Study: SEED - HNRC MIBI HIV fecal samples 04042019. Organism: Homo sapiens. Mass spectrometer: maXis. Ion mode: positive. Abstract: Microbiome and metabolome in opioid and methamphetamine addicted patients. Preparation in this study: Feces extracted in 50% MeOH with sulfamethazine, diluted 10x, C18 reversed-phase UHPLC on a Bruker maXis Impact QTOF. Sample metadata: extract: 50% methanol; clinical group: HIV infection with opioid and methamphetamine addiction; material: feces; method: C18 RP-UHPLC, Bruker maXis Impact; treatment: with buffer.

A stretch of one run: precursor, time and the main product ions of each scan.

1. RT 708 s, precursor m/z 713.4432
713.4446 / 1.000
643.5223 / 0.103
644.5374 / 0.036
474.3414 / 0.023
645.5338 / 0.020
625.3906 / 0.016
710.2255 / 0.010

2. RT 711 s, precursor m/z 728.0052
728.0037 / 1.000
254.2119 / 0.161
685.4309 / 0.160
724.9996 / 0.074
724.7365 / 0.073
725.2449 / 0.065
713.4744 / 0.061
725.4854 / 0.046
538.3488 / 0.042
625.4006 / 0.042
233.1898 / 0.039
670.4163 / 0.036
686.4361 / 0.033
495.2571 / 0.030
581.3536 / 0.030
255.2157 / 0.029
724.4901 / 0.029

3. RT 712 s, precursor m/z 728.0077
728.0052 / 1.000
254.2100 / 0.147
685.4312 / 0.114
724.9761 / 0.094
658.6105 / 0.079
581.3615 / 0.055
724.4835 / 0.054
255.2121 / 0.048
233.1893 / 0.047
725.2466 / 0.047
724.7286 / 0.044
686.4355 / 0.042
625.3952 / 0.040
670.4193 / 0.034

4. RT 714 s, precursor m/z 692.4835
692.4793 / 1.000
625.3953 / 0.124

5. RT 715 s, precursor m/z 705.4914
705.4907 / 1.000
702.9745 / 0.179
702.7300 / 0.161
625.3821 / 0.091
582.3739 / 0.061
133.0861 / 0.049
191.1083 / 0.042
626.3981 / 0.040
703.2769 / 0.040
303.2357 / 0.039

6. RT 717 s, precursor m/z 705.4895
705.4874 / 1.000
702.9781 / 0.104
702.4785 / 0.102
625.3916 / 0.096
703.2257 / 0.080
702.7269 / 0.073
355.0726 / 0.057
581.3618 / 0.053
223.0664 / 0.044
537.3431 / 0.041

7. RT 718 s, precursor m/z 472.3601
472.3611 / 1.000
208.0407 / 0.034

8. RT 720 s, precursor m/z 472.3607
472.3600 / 1.000
208.0419 / 0.076

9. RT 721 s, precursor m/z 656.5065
474.3399 / 1.000
475.3423 / 0.329
476.3431 / 0.118
656.5082 / 0.074
